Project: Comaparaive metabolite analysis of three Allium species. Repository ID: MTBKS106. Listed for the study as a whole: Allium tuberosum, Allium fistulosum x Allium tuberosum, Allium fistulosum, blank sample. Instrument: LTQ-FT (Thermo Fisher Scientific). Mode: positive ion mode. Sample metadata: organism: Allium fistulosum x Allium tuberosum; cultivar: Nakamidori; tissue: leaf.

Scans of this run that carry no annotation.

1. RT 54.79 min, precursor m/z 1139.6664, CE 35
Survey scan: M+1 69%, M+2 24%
BIG PEAKS (> 33 %): [1081.5610 / 1121.5884]
SMALL PEAKS (≤ 8 %): [1010.5042 / 1053.5637 / 1082.5839 / 1111.5952 / 1122.6923]

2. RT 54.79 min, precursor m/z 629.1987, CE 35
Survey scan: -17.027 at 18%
BIG PEAKS (> 33 %): [611.1376]
MID-SIZE PEAKS (8–33 %): [612.2542]
SMALL PEAKS (≤ 8 %): [265.1072 / 285.0714 / 309.0589 / 329.0964 / 372.2556 / 415.2159 / 523.0508 / 537.4317 / 569.2761 / 584.4252 / 586.2170 / 597.4067]

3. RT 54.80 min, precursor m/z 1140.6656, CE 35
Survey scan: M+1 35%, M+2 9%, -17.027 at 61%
BIG PEAKS (> 33 %): [1081.6554 / 1082.6050 / 1122.6250]
MID-SIZE PEAKS (8–33 %): [1121.6636]
SMALL PEAKS (≤ 8 %): [1010.5304 / 1011.5955 / 1054.5757 / 1083.6709 / 1112.7350 / 1123.5925]

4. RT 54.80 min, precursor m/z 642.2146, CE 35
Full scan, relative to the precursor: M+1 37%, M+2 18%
BIG PEAKS (> 33 %): [355.0909 / 371.0367 / 444.8929]
MID-SIZE PEAKS (8–33 %): [207.1271 / 223.0796 / 267.0902 / 281.2026 / 429.0115 / 592.6094 / 623.3099]
SMALL PEAKS (≤ 8 %): [296.9825 / 341.1500 / 613.2487 / 624.3273]

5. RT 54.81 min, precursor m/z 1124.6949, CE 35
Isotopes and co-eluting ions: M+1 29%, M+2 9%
BIG PEAKS (> 33 %): [1065.6521 / 1066.6394]
MID-SIZE PEAKS (8–33 %): [1067.7269 / 1105.6257 / 1106.6693]
SMALL PEAKS (≤ 8 %): [864.5685 / 994.5648 / 995.5967 / 1037.6638 / 1038.6431 / 1096.6416]

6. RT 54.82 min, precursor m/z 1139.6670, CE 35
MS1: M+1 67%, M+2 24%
BIG PEAKS (> 33 %): [1081.5966 / 1121.5925]
MID-SIZE PEAKS (8–33 %): [1082.5496]
SMALL PEAKS (≤ 8 %): [1010.4998 / 1053.6021 / 1111.5698 / 1122.6805]

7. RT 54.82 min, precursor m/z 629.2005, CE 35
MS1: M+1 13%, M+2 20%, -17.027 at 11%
BIG PEAKS (> 33 %): [611.1881]
MID-SIZE PEAKS (8–33 %): [415.2456 / 569.2955 / 612.2247]
SMALL PEAKS (≤ 8 %): [265.0848 / 285.1730 / 309.1975 / 329.0354 / 371.0938 / 416.2750 / 523.1060 / 567.1594 / 583.2541 / 584.4488]

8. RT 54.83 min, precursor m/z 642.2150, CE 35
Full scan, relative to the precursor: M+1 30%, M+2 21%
BIG PEAKS (> 33 %): [355.0336 / 370.9746 / 444.9557]
MID-SIZE PEAKS (8–33 %): [207.1461 / 223.0051 / 267.0164 / 281.1548 / 429.0659 / 623.3621]
SMALL PEAKS (≤ 8 %): [191.0706 / 296.8784 / 341.0369 / 592.7585 / 613.4070]

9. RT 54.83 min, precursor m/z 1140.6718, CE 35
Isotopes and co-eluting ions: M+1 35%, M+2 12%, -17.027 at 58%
BIG PEAKS (> 33 %): [1081.5924 / 1082.5919 / 1121.5674 / 1122.6035]
SMALL PEAKS (≤ 8 %): [1010.5369 / 1011.5575 / 1053.5410 / 1054.6998 / 1083.5459 / 1111.7249 / 1112.6521 / 1123.5895]

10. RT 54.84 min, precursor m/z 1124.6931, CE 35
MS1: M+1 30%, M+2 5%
BIG PEAKS (> 33 %): [1065.6625 / 1066.6245]
MID-SIZE PEAKS (8–33 %): [1105.7317 / 1106.6536]
SMALL PEAKS (≤ 8 %): [994.5723 / 995.5763 / 1038.6256 / 1067.6940 / 1096.7161 / 1107.6277]

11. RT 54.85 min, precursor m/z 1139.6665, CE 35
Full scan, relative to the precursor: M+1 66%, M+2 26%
BIG PEAKS (> 33 %): [1081.5796 / 1121.6029]
MID-SIZE PEAKS (8–33 %): [1082.6342]
SMALL PEAKS (≤ 8 %): [1010.6377 / 1053.5814 / 1111.5474 / 1122.7766]

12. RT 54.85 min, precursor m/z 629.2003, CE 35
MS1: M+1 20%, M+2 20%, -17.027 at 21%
BIG PEAKS (> 33 %): [611.2788]
MID-SIZE PEAKS (8–33 %): [415.2166 / 569.2549 / 610.5938 / 612.1560]
SMALL PEAKS (≤ 8 %): [220.9681 / 265.1400 / 329.0098 / 356.0877 / 370.9994 / 416.2816 / 479.2123 / 586.2908 / 597.4314]

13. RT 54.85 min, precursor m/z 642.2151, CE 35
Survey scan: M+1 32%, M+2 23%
BIG PEAKS (> 33 %): [355.1027 / 371.0189 / 444.9070]
MID-SIZE PEAKS (8–33 %): [207.0879 / 223.0127 / 267.1196 / 281.1034 / 429.0716 / 623.2692]
SMALL PEAKS (≤ 8 %): [297.0123 / 341.1006 / 592.8646 / 613.2177 / 624.3500]

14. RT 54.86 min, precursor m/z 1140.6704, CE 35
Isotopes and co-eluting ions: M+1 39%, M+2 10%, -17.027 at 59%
BIG PEAKS (> 33 %): [1081.6565 / 1082.6027 / 1121.6317 / 1122.6421]
SMALL PEAKS (≤ 8 %): [1010.5261 / 1011.5918 / 1053.5745 / 1054.6523 / 1083.7032 / 1111.6377 / 1112.6285]

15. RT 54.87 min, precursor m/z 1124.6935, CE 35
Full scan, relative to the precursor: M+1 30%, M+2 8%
BIG PEAKS (> 33 %): [1066.6267]
MID-SIZE PEAKS (8–33 %): [1065.6685 / 1106.6904]
SMALL PEAKS (≤ 8 %): [994.8110 / 995.7263 / 1038.7014 / 1067.6372 / 1096.6421 / 1105.7764]

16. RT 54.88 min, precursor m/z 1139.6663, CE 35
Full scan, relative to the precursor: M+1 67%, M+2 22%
BIG PEAKS (> 33 %): [1081.5786 / 1121.6252]
SMALL PEAKS (≤ 8 %): [1010.5471 / 1053.5886 / 1082.5725 / 1111.7017 / 1122.6781]

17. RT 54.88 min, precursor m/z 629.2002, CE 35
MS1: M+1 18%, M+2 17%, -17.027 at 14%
BIG PEAKS (> 33 %): [611.2458]
MID-SIZE PEAKS (8–33 %): [415.2595 / 569.3474 / 597.2179 / 610.5848 / 612.2875]
SMALL PEAKS (≤ 8 %): [356.0049 / 370.8384 / 372.1690 / 540.8979 / 567.3107 / 583.4100 / 586.4506 / 593.4608]

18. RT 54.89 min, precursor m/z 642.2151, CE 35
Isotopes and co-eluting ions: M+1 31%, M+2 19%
BIG PEAKS (> 33 %): [355.1751 / 370.9498 / 445.0175]
MID-SIZE PEAKS (8–33 %): [207.0324 / 223.0989 / 266.9919 / 281.1619 / 340.9906 / 429.0391 / 623.2781]
SMALL PEAKS (≤ 8 %): [296.9714 / 592.7643 / 597.3298 / 613.2334]

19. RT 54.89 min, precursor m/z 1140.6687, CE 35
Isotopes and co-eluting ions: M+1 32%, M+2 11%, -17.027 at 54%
BIG PEAKS (> 33 %): [1081.6659 / 1082.6030 / 1121.6473]
MID-SIZE PEAKS (8–33 %): [1122.6528]
SMALL PEAKS (≤ 8 %): [1010.5664 / 1011.5720 / 1053.6062 / 1054.6337 / 1083.5797 / 1111.6145 / 1112.6627]

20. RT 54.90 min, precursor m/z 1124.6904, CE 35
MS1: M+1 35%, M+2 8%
BIG PEAKS (> 33 %): [1065.6584 / 1066.6238]
MID-SIZE PEAKS (8–33 %): [1067.7075 / 1105.6639 / 1106.6520]
SMALL PEAKS (≤ 8 %): [863.4598 / 864.5906 / 994.7212 / 995.6157 / 1038.6472 / 1096.7041 / 1107.7651]

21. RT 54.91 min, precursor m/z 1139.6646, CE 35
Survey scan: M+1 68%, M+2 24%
BIG PEAKS (> 33 %): [1081.6166 / 1121.6128]
MID-SIZE PEAKS (8–33 %): [1082.6055]
SMALL PEAKS (≤ 8 %): [1010.5143 / 1053.5803 / 1111.6538 / 1122.6946]

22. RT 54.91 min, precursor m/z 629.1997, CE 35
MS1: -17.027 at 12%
BIG PEAKS (> 33 %): [610.5110 / 611.3481]
MID-SIZE PEAKS (8–33 %): [268.2567 / 370.9714 / 415.1295 / 569.3194 / 587.4391 / 593.5860 / 597.3245 / 612.3350]
SMALL PEAKS (≤ 8 %): [355.1815 / 372.0729 / 568.2186 / 583.5472]

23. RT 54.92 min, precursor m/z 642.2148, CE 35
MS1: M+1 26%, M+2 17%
BIG PEAKS (> 33 %): [355.0586 / 370.9643 / 444.8845]
MID-SIZE PEAKS (8–33 %): [207.1087 / 223.1231 / 267.1441 / 281.1372 / 341.0606 / 429.0878 / 623.3126]
SMALL PEAKS (≤ 8 %): [297.0375 / 592.4734 / 597.2747 / 613.2693]

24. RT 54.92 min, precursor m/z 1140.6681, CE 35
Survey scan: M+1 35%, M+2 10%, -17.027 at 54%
BIG PEAKS (> 33 %): [1081.6364 / 1082.6133 / 1121.6499]
MID-SIZE PEAKS (8–33 %): [1122.6331]
SMALL PEAKS (≤ 8 %): [1010.6116 / 1011.6362 / 1053.5765 / 1054.5759 / 1083.5983 / 1111.6038 / 1112.6379]

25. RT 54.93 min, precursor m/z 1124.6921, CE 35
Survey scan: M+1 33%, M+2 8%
BIG PEAKS (> 33 %): [1065.6608 / 1066.6399]
MID-SIZE PEAKS (8–33 %): [1105.7278 / 1106.6879]
SMALL PEAKS (≤ 8 %): [864.4612 / 994.6477 / 995.6108 / 1038.6941 / 1067.6576 / 1096.7268]

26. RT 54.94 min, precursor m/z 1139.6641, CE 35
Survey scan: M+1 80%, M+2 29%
BIG PEAKS (> 33 %): [1081.5387 / 1121.5797]
MID-SIZE PEAKS (8–33 %): [1082.6871]
SMALL PEAKS (≤ 8 %): [1010.6381 / 1053.6536 / 1111.5327 / 1122.7134]

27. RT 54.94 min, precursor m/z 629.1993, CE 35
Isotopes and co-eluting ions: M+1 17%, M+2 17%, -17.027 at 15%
BIG PEAKS (> 33 %): [610.6077 / 611.3771]
MID-SIZE PEAKS (8–33 %): [312.2246 / 356.0433 / 371.2136 / 415.2458 / 537.2513 / 567.5244 / 569.2064 / 583.3991 / 584.4177 / 586.4465 / 597.2427 / 612.3988]

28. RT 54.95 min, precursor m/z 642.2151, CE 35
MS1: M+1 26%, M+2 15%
BIG PEAKS (> 33 %): [355.1142 / 370.9453 / 444.8629]
MID-SIZE PEAKS (8–33 %): [207.0235 / 223.0316 / 267.0435 / 281.0918 / 341.0481 / 429.1412 / 597.2784 / 623.3188]
SMALL PEAKS (≤ 8 %): [297.0568 / 592.7553 / 598.3839]

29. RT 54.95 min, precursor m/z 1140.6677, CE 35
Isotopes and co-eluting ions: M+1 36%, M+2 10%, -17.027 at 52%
BIG PEAKS (> 33 %): [1081.6077 / 1082.5916 / 1121.6097]
MID-SIZE PEAKS (8–33 %): [1122.6069]
SMALL PEAKS (≤ 8 %): [1010.6039 / 1011.6418 / 1053.5865 / 1054.6885 / 1083.5785 / 1111.6500 / 1112.6460]

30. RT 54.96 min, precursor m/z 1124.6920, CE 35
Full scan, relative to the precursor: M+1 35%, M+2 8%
BIG PEAKS (> 33 %): [1065.6206 / 1066.6439]
MID-SIZE PEAKS (8–33 %): [1105.6555 / 1106.6525]
SMALL PEAKS (≤ 8 %): [994.5820 / 995.6010 / 1037.7073 / 1038.7614 / 1067.6064 / 1095.6611 / 1096.7235]

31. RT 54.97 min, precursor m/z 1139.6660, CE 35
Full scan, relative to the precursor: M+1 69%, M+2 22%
BIG PEAKS (> 33 %): [1081.5513 / 1121.5983]
MID-SIZE PEAKS (8–33 %): [1082.6311]
SMALL PEAKS (≤ 8 %): [1010.4877 / 1053.5695 / 1111.6118 / 1122.5885]

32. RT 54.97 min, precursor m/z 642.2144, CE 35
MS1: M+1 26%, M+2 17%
BIG PEAKS (> 33 %): [355.0858 / 370.9248 / 444.8988]
MID-SIZE PEAKS (8–33 %): [207.0209 / 223.0547 / 267.0388 / 281.1760 / 341.0067 / 429.0815 / 592.6159 / 597.3436 / 598.3863 / 623.2932]
SMALL PEAKS (≤ 8 %): [609.1354]

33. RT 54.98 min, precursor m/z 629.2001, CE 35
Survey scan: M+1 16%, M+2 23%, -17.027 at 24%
BIG PEAKS (> 33 %): [370.9933 / 586.3837 / 610.3190 / 611.2977]
MID-SIZE PEAKS (8–33 %): [355.1481 / 372.0206 / 429.4926 / 445.8551 / 569.4478 / 593.4609 / 596.5296 / 597.3911 / 600.2618 / 612.3043]

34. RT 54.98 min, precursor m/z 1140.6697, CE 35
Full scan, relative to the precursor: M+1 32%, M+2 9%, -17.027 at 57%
BIG PEAKS (> 33 %): [1081.5813 / 1082.6027 / 1121.6018]
MID-SIZE PEAKS (8–33 %): [1122.6083]
SMALL PEAKS (≤ 8 %): [1010.5469 / 1011.5704 / 1053.6520 / 1054.6860 / 1083.5557 / 1111.4832 / 1112.7356]

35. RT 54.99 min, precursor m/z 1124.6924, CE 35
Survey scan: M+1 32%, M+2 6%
BIG PEAKS (> 33 %): [1065.6372 / 1066.6072]
MID-SIZE PEAKS (8–33 %): [1067.6243 / 1105.7451 / 1106.6553]
SMALL PEAKS (≤ 8 %): [994.6243 / 995.5691 / 1037.6270 / 1038.7283 / 1096.5951 / 1107.5798]

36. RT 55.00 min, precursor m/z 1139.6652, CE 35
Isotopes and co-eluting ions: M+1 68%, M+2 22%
BIG PEAKS (> 33 %): [1081.5715 / 1121.6196]
MID-SIZE PEAKS (8–33 %): [1082.5905]
SMALL PEAKS (≤ 8 %): [1010.5350 / 1111.7402 / 1122.6733]

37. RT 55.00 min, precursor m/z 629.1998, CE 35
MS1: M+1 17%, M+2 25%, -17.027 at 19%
BIG PEAKS (> 33 %): [372.0037 / 415.3067 / 586.3093 / 610.3593 / 611.2927]
MID-SIZE PEAKS (8–33 %): [297.0299 / 356.0971 / 370.8581 / 536.6635 / 569.2563 / 582.0884 / 583.0377 / 593.7459 / 597.2485]

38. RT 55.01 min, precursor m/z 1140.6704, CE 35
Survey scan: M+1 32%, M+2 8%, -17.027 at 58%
BIG PEAKS (> 33 %): [1081.6000 / 1082.6082 / 1122.6616]
MID-SIZE PEAKS (8–33 %): [1121.5830]
SMALL PEAKS (≤ 8 %): [1010.6033 / 1011.6818 / 1053.6653 / 1054.6978 / 1083.6982 / 1112.6460 / 1123.6479]

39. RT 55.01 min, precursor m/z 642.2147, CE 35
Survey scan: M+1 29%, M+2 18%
BIG PEAKS (> 33 %): [355.0836 / 370.9427 / 444.8994 / 597.3557]
MID-SIZE PEAKS (8–33 %): [207.0991 / 223.0228 / 267.0953 / 281.1550 / 341.0508 / 429.1169 / 581.3139 / 598.3713 / 609.2324 / 623.2880]

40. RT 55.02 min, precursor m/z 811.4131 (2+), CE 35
BIG PEAKS (> 33 %): [680.4289 / 736.5976 / 737.5344 / 788.0718]
MID-SIZE PEAKS (8–33 %): [666.0995 / 679.8182 / 681.2137 / 723.1313 / 793.2291 / 1065.6002 / 1164.6038 / 1165.5532 / 1166.5837 / 1221.6365]

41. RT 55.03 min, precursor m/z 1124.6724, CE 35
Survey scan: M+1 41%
BIG PEAKS (> 33 %): [1065.6650 / 1066.6587]
MID-SIZE PEAKS (8–33 %): [1105.6545 / 1106.6925]
SMALL PEAKS (≤ 8 %): [863.4070 / 898.5945 / 994.5961 / 995.6609 / 1037.7094 / 1038.7465 / 1067.6002 / 1095.6138 / 1096.6407]

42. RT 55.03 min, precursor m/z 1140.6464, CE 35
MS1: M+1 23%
BIG PEAKS (> 33 %): [1081.6001 / 1082.6030 / 1121.5991 / 1122.6301]
SMALL PEAKS (≤ 8 %): [1010.6047 / 1011.6228 / 1053.6008 / 1054.6605 / 1083.6638 / 1111.6182 / 1112.5682]

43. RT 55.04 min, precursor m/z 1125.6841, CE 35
BIG PEAKS (> 33 %): [1066.6593 / 1067.6627]
MID-SIZE PEAKS (8–33 %): [1066.0078 / 1106.6340 / 1107.6470]
SMALL PEAKS (≤ 8 %): [864.5117 / 995.6499 / 996.6287 / 1038.6655 / 1039.7024 / 1096.6162]

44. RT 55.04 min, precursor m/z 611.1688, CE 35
BIG PEAKS (> 33 %): [397.2308 / 398.2274 / 448.1301 / 449.1810 / 578.2784]
MID-SIZE PEAKS (8–33 %): [195.1221 / 366.2424 / 369.2936 / 399.2372 / 436.1379 / 437.1608 / 450.3079 / 579.2310]
SMALL PEAKS (≤ 8 %): [236.2285]

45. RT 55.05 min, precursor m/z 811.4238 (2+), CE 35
BIG PEAKS (> 33 %): [680.1099 / 736.2905 / 737.0383]
MID-SIZE PEAKS (8–33 %): [666.0206 / 681.0782 / 722.6577 / 788.0849 / 789.0689 / 793.2234 / 801.7140 / 1065.4949 / 1164.5392 / 1165.5632 / 1221.5479]

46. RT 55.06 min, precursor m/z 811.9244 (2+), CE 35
BIG PEAKS (> 33 %): [680.4349 / 736.8630]
MID-SIZE PEAKS (8–33 %): [666.2505 / 723.0501 / 737.5921 / 788.6152 / 793.7086 / 1165.5349]
SMALL PEAKS (≤ 8 %): [667.0944 / 681.4658 / 1066.5657 / 1164.4993 / 1166.5829 / 1222.5099]

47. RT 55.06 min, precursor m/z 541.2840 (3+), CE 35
BIG PEAKS (> 33 %): [736.6426]
MID-SIZE PEAKS (8–33 %): [491.3542]
SMALL PEAKS (≤ 8 %): [497.8832 / 509.7471 / 525.6855 / 680.1115]

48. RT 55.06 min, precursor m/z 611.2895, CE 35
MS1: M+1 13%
BIG PEAKS (> 33 %): [397.2729 / 398.2694 / 448.2059 / 449.1940]
MID-SIZE PEAKS (8–33 %): [195.1340 / 366.2510 / 369.1329 / 399.3121 / 437.1859 / 450.2758 / 578.2512 / 579.2391]
SMALL PEAKS (≤ 8 %): [236.1076 / 436.2686]

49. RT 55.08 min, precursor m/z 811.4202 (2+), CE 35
BIG PEAKS (> 33 %): [680.1110 / 736.5841]
MID-SIZE PEAKS (8–33 %): [666.0753 / 681.1309 / 722.6783 / 737.4908 / 787.8708 / 788.5037 / 1164.5344 / 1165.5535]
SMALL PEAKS (≤ 8 %): [727.7173 / 793.4962 / 1065.4110 / 1221.5508]

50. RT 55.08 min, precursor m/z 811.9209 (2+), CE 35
BIG PEAKS (> 33 %): [680.5568 / 736.9616]
MID-SIZE PEAKS (8–33 %): [666.4855 / 679.9258 / 722.9821 / 737.9854 / 788.5749 / 1165.5410]
SMALL PEAKS (≤ 8 %): [793.6900 / 802.5391 / 1066.4897 / 1164.4977 / 1166.5427 / 1222.6204]

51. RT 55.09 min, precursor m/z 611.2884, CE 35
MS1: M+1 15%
BIG PEAKS (> 33 %): [397.2307 / 398.1927 / 448.1935 / 449.2008]
MID-SIZE PEAKS (8–33 %): [195.1272 / 366.2404 / 369.1589 / 399.1488 / 437.1756 / 450.1606 / 578.2551 / 579.3553]
SMALL PEAKS (≤ 8 %): [196.1868 / 436.2832]

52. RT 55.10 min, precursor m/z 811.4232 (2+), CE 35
BIG PEAKS (> 33 %): [679.7673 / 680.5178 / 736.3073 / 737.0403]
MID-SIZE PEAKS (8–33 %): [666.0573 / 722.7196 / 728.1330 / 788.1602 / 793.5984 / 801.7044 / 1065.5211 / 1164.6178 / 1165.5703 / 1222.6035]

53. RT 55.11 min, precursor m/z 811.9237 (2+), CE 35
BIG PEAKS (> 33 %): [680.2576 / 736.9878]
MID-SIZE PEAKS (8–33 %): [666.2518 / 681.0170 / 722.7750 / 737.9719 / 788.3529 / 789.0741 / 793.9920 / 1165.5518]
SMALL PEAKS (≤ 8 %): [802.6294 / 1164.5720 / 1166.5173 / 1222.5895]

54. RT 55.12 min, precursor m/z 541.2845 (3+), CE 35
BIG PEAKS (> 33 %): [736.6013]
MID-SIZE PEAKS (8–33 %): [491.3174 / 509.8885 / 525.6365 / 737.4673]
SMALL PEAKS (≤ 8 %): [482.2568 / 497.9384 / 679.8030 / 680.5103]

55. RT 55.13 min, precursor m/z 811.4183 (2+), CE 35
BIG PEAKS (> 33 %): [736.5911]
MID-SIZE PEAKS (8–33 %): [666.0759 / 679.7925 / 680.5148 / 722.6596 / 737.5096 / 788.1421 / 1164.5537 / 1165.6064]
SMALL PEAKS (≤ 8 %): [793.1252 / 794.0579 / 801.6520 / 1065.5212 / 1221.6060]

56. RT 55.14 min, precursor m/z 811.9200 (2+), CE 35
BIG PEAKS (> 33 %): [737.0141]
MID-SIZE PEAKS (8–33 %): [666.2245 / 680.2560 / 681.0145 / 722.8445 / 788.5128 / 1165.5626]
SMALL PEAKS (≤ 8 %): [728.0721 / 793.6057 / 802.5080 / 1066.5393 / 1164.5253 / 1166.6138 / 1222.5663]

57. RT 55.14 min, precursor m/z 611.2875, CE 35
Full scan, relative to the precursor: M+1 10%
BIG PEAKS (> 33 %): [397.2863 / 398.2418 / 448.2529 / 449.2296]
MID-SIZE PEAKS (8–33 %): [195.0895 / 366.2278 / 369.1790 / 399.1686 / 437.2780 / 450.2029 / 578.2328 / 579.2437]
SMALL PEAKS (≤ 8 %): [196.1484 / 368.2096]

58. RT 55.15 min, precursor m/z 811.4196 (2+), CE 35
BIG PEAKS (> 33 %): [679.8679 / 680.5693 / 736.3206 / 737.0391]
MID-SIZE PEAKS (8–33 %): [666.0606 / 722.6697 / 788.1537 / 788.9936 / 793.6318 / 801.7794 / 1065.4674 / 1164.5132 / 1165.5026 / 1221.5818]

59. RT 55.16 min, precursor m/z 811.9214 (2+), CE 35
BIG PEAKS (> 33 %): [680.2900 / 736.7779 / 737.5627]
MID-SIZE PEAKS (8–33 %): [666.2432 / 681.0706 / 723.0031 / 788.3495 / 789.0182 / 794.0740 / 802.2626 / 1164.5718 / 1165.5787 / 1166.6672 / 1222.5342]

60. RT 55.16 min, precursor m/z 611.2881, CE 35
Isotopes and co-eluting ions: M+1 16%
BIG PEAKS (> 33 %): [397.2452 / 398.1925 / 448.1565 / 449.2178 / 578.2109]
MID-SIZE PEAKS (8–33 %): [195.0409 / 366.2054 / 369.1819 / 399.2454 / 437.1593 / 450.2176 / 579.3373]
SMALL PEAKS (≤ 8 %): [236.1420 / 436.1909]

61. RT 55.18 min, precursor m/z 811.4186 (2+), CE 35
BIG PEAKS (> 33 %): [679.7572 / 680.3718 / 736.3619 / 737.0354]
MID-SIZE PEAKS (8–33 %): [665.8345 / 680.9846 / 722.6357 / 727.7506 / 788.1268 / 793.5743 / 801.6481 / 1065.4065 / 1164.5493 / 1165.5576]

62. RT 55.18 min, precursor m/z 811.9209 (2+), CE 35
BIG PEAKS (> 33 %): [680.2324 / 736.7856 / 737.5065]
MID-SIZE PEAKS (8–33 %): [680.8968 / 722.8658 / 788.6249 / 794.1115 / 1066.4844 / 1165.5651]
SMALL PEAKS (≤ 8 %): [666.2332 / 667.1528 / 1164.6827 / 1166.5389 / 1222.6125]

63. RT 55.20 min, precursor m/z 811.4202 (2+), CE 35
BIG PEAKS (> 33 %): [680.0632 / 736.3264 / 737.0012]
MID-SIZE PEAKS (8–33 %): [666.0541 / 680.9971 / 722.4152 / 723.1216 / 788.1353 / 793.6263 / 801.6901 / 1065.4591 / 1164.5963 / 1165.6066 / 1221.5702]

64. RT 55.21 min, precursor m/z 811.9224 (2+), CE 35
BIG PEAKS (> 33 %): [680.2675 / 737.0203]
MID-SIZE PEAKS (8–33 %): [666.2471 / 681.0164 / 722.8558 / 736.3466 / 788.3697 / 793.6722 / 802.1962 / 1165.5463]
SMALL PEAKS (≤ 8 %): [738.0157 / 789.0665 / 1066.5035 / 1164.5494]

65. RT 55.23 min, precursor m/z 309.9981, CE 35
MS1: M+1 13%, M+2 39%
BIG PEAKS (> 33 %): [246.0400 / 267.9131 / 281.9654]
MID-SIZE PEAKS (8–33 %): [204.0361 / 244.0478 / 245.1833]
SMALL PEAKS (≤ 8 %): [174.9505 / 177.0369 / 202.0932 / 208.0786 / 209.0847 / 210.1267 / 239.9648 / 247.0985]

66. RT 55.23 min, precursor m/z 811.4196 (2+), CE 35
BIG PEAKS (> 33 %): [736.5917]
MID-SIZE PEAKS (8–33 %): [665.9832 / 679.7973 / 680.5340 / 722.6640 / 737.4711 / 787.8651 / 788.6297 / 1164.5337 / 1165.5522]
SMALL PEAKS (≤ 8 %): [728.1264 / 801.7090 / 1065.5508 / 1221.6179]

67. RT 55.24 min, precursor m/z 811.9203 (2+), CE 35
BIG PEAKS (> 33 %): [680.2316 / 736.7646 / 737.5303]
MID-SIZE PEAKS (8–33 %): [666.3010 / 681.0275 / 723.0031 / 788.3447 / 789.0992 / 793.7114 / 802.2226 / 1165.4957]
SMALL PEAKS (≤ 8 %): [1164.5105 / 1166.5654 / 1222.6694]

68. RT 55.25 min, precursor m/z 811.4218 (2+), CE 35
BIG PEAKS (> 33 %): [680.1170 / 736.6164]
MID-SIZE PEAKS (8–33 %): [665.8384 / 666.5848 / 681.0626 / 722.7668 / 737.4987 / 788.1565 / 801.7373 / 1164.5417 / 1165.5212]
SMALL PEAKS (≤ 8 %): [789.1133 / 793.3663 / 1221.6494]

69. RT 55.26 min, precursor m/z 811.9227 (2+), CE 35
BIG PEAKS (> 33 %): [680.2620 / 736.7825 / 737.5037]
MID-SIZE PEAKS (8–33 %): [666.5795 / 681.0611 / 722.9906 / 788.5687 / 794.0599 / 802.2213 / 1164.5626 / 1165.5912]
SMALL PEAKS (≤ 8 %): [1066.4912 / 1166.6036 / 1222.5645]

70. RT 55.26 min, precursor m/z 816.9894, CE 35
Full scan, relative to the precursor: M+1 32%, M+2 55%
BIG PEAKS (> 33 %): [439.9743 / 442.0121]
MID-SIZE PEAKS (8–33 %): [242.0243 / 343.9298 / 345.9828 / 437.9235 / 439.1231 / 441.1426 / 534.0035]
SMALL PEAKS (≤ 8 %): [347.9697 / 443.1177 / 456.9034 / 536.0027 / 619.1578]

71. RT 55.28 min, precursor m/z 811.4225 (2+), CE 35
BIG PEAKS (> 33 %): [680.0828 / 736.5820]
MID-SIZE PEAKS (8–33 %): [665.7947 / 681.0198 / 722.6620 / 737.4805 / 787.8637 / 1164.5260 / 1165.5079]
SMALL PEAKS (≤ 8 %): [666.7062 / 788.4855 / 793.2088 / 1065.5135 / 1221.6093]

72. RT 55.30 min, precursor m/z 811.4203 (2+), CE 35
BIG PEAKS (> 33 %): [680.0779 / 736.5964]
MID-SIZE PEAKS (8–33 %): [666.1069 / 680.9664 / 722.6334 / 737.5031 / 788.0948 / 1164.5730 / 1165.5176]
SMALL PEAKS (≤ 8 %): [789.0184 / 793.2421 / 802.0566 / 1065.4222 / 1221.5814]

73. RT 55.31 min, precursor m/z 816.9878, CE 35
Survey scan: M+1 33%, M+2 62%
BIG PEAKS (> 33 %): [439.9015 / 441.9849]
MID-SIZE PEAKS (8–33 %): [346.0811 / 437.9857 / 441.0707 / 534.0602]
SMALL PEAKS (≤ 8 %): [242.1077 / 244.1450 / 343.9926 / 348.0818 / 457.5094 / 535.0176 / 535.9793 / 619.0860]

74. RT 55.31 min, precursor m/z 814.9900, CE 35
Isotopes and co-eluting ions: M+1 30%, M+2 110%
BIG PEAKS (> 33 %): [437.9948 / 439.9775]
MID-SIZE PEAKS (8–33 %): [242.0861 / 344.0297 / 345.9724 / 439.0183 / 531.9512 / 533.9612 / 619.1016]
SMALL PEAKS (≤ 8 %): [341.9719 / 441.1052 / 456.8969 / 457.7249 / 617.1900]

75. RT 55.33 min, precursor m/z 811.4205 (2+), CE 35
BIG PEAKS (> 33 %): [679.7957 / 680.5302 / 736.3174 / 737.0214 / 788.0729]
MID-SIZE PEAKS (8–33 %): [666.0358 / 722.5698 / 727.7238 / 793.6008 / 1065.4836 / 1164.5573 / 1165.5392 / 1221.6172]
SMALL PEAKS (≤ 8 %): [802.0468]

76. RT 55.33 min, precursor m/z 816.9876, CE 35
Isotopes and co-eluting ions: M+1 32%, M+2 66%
BIG PEAKS (> 33 %): [440.0052 / 442.0142]
MID-SIZE PEAKS (8–33 %): [343.9486 / 345.9814 / 438.0062 / 439.0808 / 441.0438 / 533.9724 / 535.9238]
SMALL PEAKS (≤ 8 %): [242.0974 / 348.1223 / 457.2234 / 532.0867 / 619.0971]

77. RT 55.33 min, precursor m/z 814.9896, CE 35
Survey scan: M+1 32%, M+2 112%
BIG PEAKS (> 33 %): [437.9888 / 440.0753]
MID-SIZE PEAKS (8–33 %): [343.9687 / 345.9811 / 438.9813 / 531.9882 / 533.9864]
SMALL PEAKS (≤ 8 %): [241.9566 / 441.0082 / 455.2405 / 456.6942 / 617.0401 / 619.1721 / 720.7658]

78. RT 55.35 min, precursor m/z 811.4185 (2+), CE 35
BIG PEAKS (> 33 %): [736.5601]
MID-SIZE PEAKS (8–33 %): [666.0572 / 679.7770 / 680.5731 / 722.6014 / 737.4877 / 787.9472 / 788.6243 / 1164.5294 / 1165.5042]
SMALL PEAKS (≤ 8 %): [793.1804 / 801.6832 / 1065.4766 / 1221.5557]

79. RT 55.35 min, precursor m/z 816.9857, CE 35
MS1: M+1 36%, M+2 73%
BIG PEAKS (> 33 %): [440.0323 / 442.0582]
MID-SIZE PEAKS (8–33 %): [241.9670 / 343.9145 / 345.9618 / 437.9938 / 439.2512 / 441.0089 / 533.9838]
SMALL PEAKS (≤ 8 %): [347.9634 / 457.4802 / 534.9890 / 535.9717 / 619.1295]

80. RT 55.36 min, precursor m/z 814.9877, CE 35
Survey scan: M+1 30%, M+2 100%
BIG PEAKS (> 33 %): [437.9799 / 439.9564]
MID-SIZE PEAKS (8–33 %): [242.0180 / 344.0140 / 346.0363 / 439.0552 / 531.9390 / 533.9478]
SMALL PEAKS (≤ 8 %): [342.0241 / 441.0112 / 455.0231 / 533.0574 / 617.0943 / 619.1627]

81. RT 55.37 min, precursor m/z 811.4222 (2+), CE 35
BIG PEAKS (> 33 %): [680.1059 / 736.3580 / 737.0540]
MID-SIZE PEAKS (8–33 %): [666.0590 / 680.8565 / 722.6251 / 788.1369 / 793.0209 / 793.9182 / 801.6725 / 1065.4463 / 1164.5513 / 1165.5405 / 1221.6318]

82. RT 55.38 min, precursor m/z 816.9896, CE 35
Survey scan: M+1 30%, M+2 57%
BIG PEAKS (> 33 %): [440.0107 / 442.0699]
MID-SIZE PEAKS (8–33 %): [343.9630 / 346.0861 / 437.9155 / 438.9742 / 441.0914 / 533.9658]
SMALL PEAKS (≤ 8 %): [242.1136 / 244.0978 / 457.1312 / 458.2429 / 536.0111 / 619.1002]

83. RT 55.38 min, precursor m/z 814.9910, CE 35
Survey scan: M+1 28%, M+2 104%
BIG PEAKS (> 33 %): [437.9415 / 439.9719]
MID-SIZE PEAKS (8–33 %): [242.1004 / 344.0681 / 345.9364 / 439.1007 / 531.9474 / 534.0308]
SMALL PEAKS (≤ 8 %): [344.9502 / 441.0798 / 455.8453 / 457.0333 / 617.0626 / 619.1697]

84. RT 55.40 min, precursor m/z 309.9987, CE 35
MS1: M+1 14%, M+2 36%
BIG PEAKS (> 33 %): [246.0239 / 267.9614 / 281.9717]
MID-SIZE PEAKS (8–33 %): [202.0372 / 203.9469 / 244.0368]
SMALL PEAKS (≤ 8 %): [177.0591 / 180.1406 / 208.0843 / 209.1084 / 211.1599 / 239.9799 / 245.0957 / 247.0835]

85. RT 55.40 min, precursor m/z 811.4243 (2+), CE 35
BIG PEAKS (> 33 %): [680.0528 / 736.6467]
MID-SIZE PEAKS (8–33 %): [665.7983 / 681.1039 / 722.6398 / 737.6337 / 788.0967 / 801.7752 / 1164.4985 / 1165.5610]
SMALL PEAKS (≤ 8 %): [666.4200 / 789.0566 / 793.2336 / 1221.5322]

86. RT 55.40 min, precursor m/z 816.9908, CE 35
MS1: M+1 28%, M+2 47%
BIG PEAKS (> 33 %): [440.0251 / 441.9921]
MID-SIZE PEAKS (8–33 %): [242.1283 / 346.0113 / 348.0530 / 437.9760 / 439.0966 / 441.1293 / 534.0234 / 535.9814]
SMALL PEAKS (≤ 8 %): [343.9870 / 457.4769 / 531.9171 / 619.1381]

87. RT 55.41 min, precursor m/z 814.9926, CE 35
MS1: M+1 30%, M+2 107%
BIG PEAKS (> 33 %): [437.9362 / 439.9767]
MID-SIZE PEAKS (8–33 %): [242.1096 / 343.9562 / 346.0172 / 439.0937 / 531.9627 / 533.9894]
SMALL PEAKS (≤ 8 %): [342.0934 / 345.1362 / 440.9206 / 457.5437 / 617.1028 / 619.1179]

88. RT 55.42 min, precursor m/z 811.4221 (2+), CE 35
BIG PEAKS (> 33 %): [680.0717 / 736.2921 / 736.9186]
MID-SIZE PEAKS (8–33 %): [666.0336 / 681.0278 / 722.6533 / 737.5401 / 788.1281 / 793.4219 / 801.7769 / 1065.4990 / 1164.5513 / 1165.5649 / 1221.6593]

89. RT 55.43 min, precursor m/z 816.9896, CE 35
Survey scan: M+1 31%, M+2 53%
BIG PEAKS (> 33 %): [439.9873 / 441.9677]
MID-SIZE PEAKS (8–33 %): [242.1492 / 345.9698 / 438.0277 / 438.9989 / 441.0388 / 534.1002]
SMALL PEAKS (≤ 8 %): [244.0833 / 343.9814 / 348.0322 / 533.4439 / 535.8810 / 619.1327]

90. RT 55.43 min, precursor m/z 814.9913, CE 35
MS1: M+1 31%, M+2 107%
BIG PEAKS (> 33 %): [437.9424 / 439.2062 / 440.0026]
MID-SIZE PEAKS (8–33 %): [242.1122 / 343.9798 / 345.8959 / 531.9664 / 534.0035 / 619.1164]
SMALL PEAKS (≤ 8 %): [342.0985 / 441.0228 / 455.4910 / 532.9542 / 617.1736]

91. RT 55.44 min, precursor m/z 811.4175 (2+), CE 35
BIG PEAKS (> 33 %): [680.1393 / 736.5670]
MID-SIZE PEAKS (8–33 %): [666.5209 / 681.0320 / 722.5689 / 737.5378 / 788.5718 / 793.2813 / 1164.5773 / 1165.5437]
SMALL PEAKS (≤ 8 %): [665.8266 / 727.7089 / 801.8064 / 1065.4553]
